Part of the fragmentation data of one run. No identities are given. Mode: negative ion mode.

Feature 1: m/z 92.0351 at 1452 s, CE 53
m/z = 92.0351; 75.4030; 60.4659
rel_int = 100; 8; 7

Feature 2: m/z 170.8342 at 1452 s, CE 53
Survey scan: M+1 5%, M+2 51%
m/z = 170.8346; 135.3664; 110.4378; 81.5328; 56.3476; 62.1893
rel_int = 100; 13; 11; 10; 9; 8

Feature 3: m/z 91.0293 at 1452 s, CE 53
m/z = 91.0294; 82.9925; 65.5013
rel_int = 100; 39; 32

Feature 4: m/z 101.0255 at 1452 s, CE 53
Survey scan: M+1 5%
m/z = 101.0252; 91.9743; 73.0297; 97.9458; 59.0135
rel_int = 100; 82; 72; 70; 67

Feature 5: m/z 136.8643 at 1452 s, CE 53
m/z = 93.0356; 136.8638; 71.2198; 108.3306; 73.1668; 57.0098
rel_int = 100; 71; 22; 22; 21; 20

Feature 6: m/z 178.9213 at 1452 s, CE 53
m/z = 2220.7971; 2179.4724; 1169.3673; 1143.0475; 413.9592; 261.4639
rel_int = 100; 82; 74; 74; 65; 47

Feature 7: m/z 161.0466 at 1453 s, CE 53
m/z = 91.9753; 72.3999; 80.1180; 58.4776; 81.7937; 51.1940
rel_int = 100; 94; 91; 89; 89; 76

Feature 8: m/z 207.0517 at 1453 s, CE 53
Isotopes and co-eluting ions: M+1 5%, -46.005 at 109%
m/z = 99.9755; 176.8767; 133.0872; 78.0466; 87.0564; 56.9754; 53.0791
rel_int = 100; 100; 100; 89; 88; 78; 73

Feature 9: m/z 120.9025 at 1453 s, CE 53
m/z = 91.9732; 77.1680; 104.0795; 63.6664
rel_int = 100; 99; 91; 83

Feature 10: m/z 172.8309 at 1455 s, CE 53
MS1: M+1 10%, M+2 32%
m/z = 172.8319; 129.9233; 98.9963; 118.9902
rel_int = 100; 13; 12; 11

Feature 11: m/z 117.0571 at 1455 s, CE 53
m/z = 99.9270; 95.8764; 66.2992; 74.9719; 62.2475; 51.2009
rel_int = 100; 59; 58; 51; 48; 47

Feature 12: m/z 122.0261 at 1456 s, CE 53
m/z = 94.0309; 122.0267; 91.9712; 61.9882; 91.9769; 86.0853; 82.9711; 114.9257
rel_int = 100; 97; 85; 79; 79; 72; 68; 64

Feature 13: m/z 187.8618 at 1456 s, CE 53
m/z = 131.1488; 61.9883; 100.8937; 163.9658; 136.1294
rel_int = 100; 98; 84; 84; 76

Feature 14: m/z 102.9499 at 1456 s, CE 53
m/z = 73.0294; 59.0138; 77.4718; 51.7869; 94.7811; 57.2675; 53.1316
rel_int = 100; 73; 73; 65; 64; 62; 52

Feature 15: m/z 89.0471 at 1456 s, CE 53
m/z = 71.0139; 87.0094
rel_int = 100; 64

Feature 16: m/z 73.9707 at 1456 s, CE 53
m/z = 73.9709; 54.2696; 63.4160; 63.9638; 59.6528
rel_int = 100; 90; 82; 82; 71

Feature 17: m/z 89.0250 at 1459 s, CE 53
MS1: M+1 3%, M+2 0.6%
m/z = 89.0252; 71.0140; 87.0095
rel_int = 100; 3; 1

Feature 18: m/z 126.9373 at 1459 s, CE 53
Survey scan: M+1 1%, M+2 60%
m/z = 82.9468; 77.9691; 83.0482; 95.0308
rel_int = 100; 44; 42; 40

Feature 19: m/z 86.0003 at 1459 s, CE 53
m/z = 86.0003
rel_int = 100

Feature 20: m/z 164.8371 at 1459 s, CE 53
m/z = 96.3827; 96.2790; 58.1846; 78.6926; 104.5892
rel_int = 100; 96; 92; 88; 88

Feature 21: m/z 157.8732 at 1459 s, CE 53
m/z = 57.9755; 157.8725; 63.0695; 57.9731
rel_int = 100; 34; 19; 16

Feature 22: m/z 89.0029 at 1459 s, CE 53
m/z = 71.0138; 87.0091
rel_int = 100; 72

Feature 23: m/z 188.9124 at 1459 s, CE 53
m/z = 87.0092; 144.9606; 131.9133; 178.0222
rel_int = 100; 54; 53; 47

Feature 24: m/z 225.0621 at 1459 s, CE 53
m/z = 91.9758; 94.7713; 135.3843; 102.3936; 141.2400; 50.6517
rel_int = 100; 93; 88; 80; 76; 68

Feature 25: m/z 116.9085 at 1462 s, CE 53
m/z = 99.9269; 71.0504; 71.1047; 91.9750; 59.0134; 63.9274
rel_int = 100; 56; 42; 41; 36; 35

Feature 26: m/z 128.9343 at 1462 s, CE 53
m/z = 84.9438; 83.1094; 58.6361; 60.1164; 53.1305
rel_int = 100; 50; 48; 42; 36

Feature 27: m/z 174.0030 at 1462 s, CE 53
m/z = 61.9884; 71.7977; 91.1149; 93.0374; 63.1678
rel_int = 100; 13; 12; 11; 11

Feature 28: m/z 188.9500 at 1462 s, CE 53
m/z = 140.2099; 147.6050; 181.5173; 84.4558; 97.5999; 116.9200; 59.7953; 59.5725
rel_int = 100; 98; 97; 96; 92; 91; 87; 86

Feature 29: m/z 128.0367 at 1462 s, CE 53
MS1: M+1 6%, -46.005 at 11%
m/z = 128.0365; 77.7619
rel_int = 100; 56

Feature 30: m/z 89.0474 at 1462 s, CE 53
m/z = 71.0139; 87.0093; 72.9933
rel_int = 100; 69; 22

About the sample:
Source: Rattus norvegicus
Mass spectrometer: Thermo Q Exactive Orbitrap
Preparation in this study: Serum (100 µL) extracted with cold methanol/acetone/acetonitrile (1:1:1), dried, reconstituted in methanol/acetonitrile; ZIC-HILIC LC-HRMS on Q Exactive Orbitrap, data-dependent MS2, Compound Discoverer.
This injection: time: 3 weeks treatment; treatment: fluoxetine; material: serum; health: chronic social isolation (depression model); dose: 15 mg/kg/day
Dataset: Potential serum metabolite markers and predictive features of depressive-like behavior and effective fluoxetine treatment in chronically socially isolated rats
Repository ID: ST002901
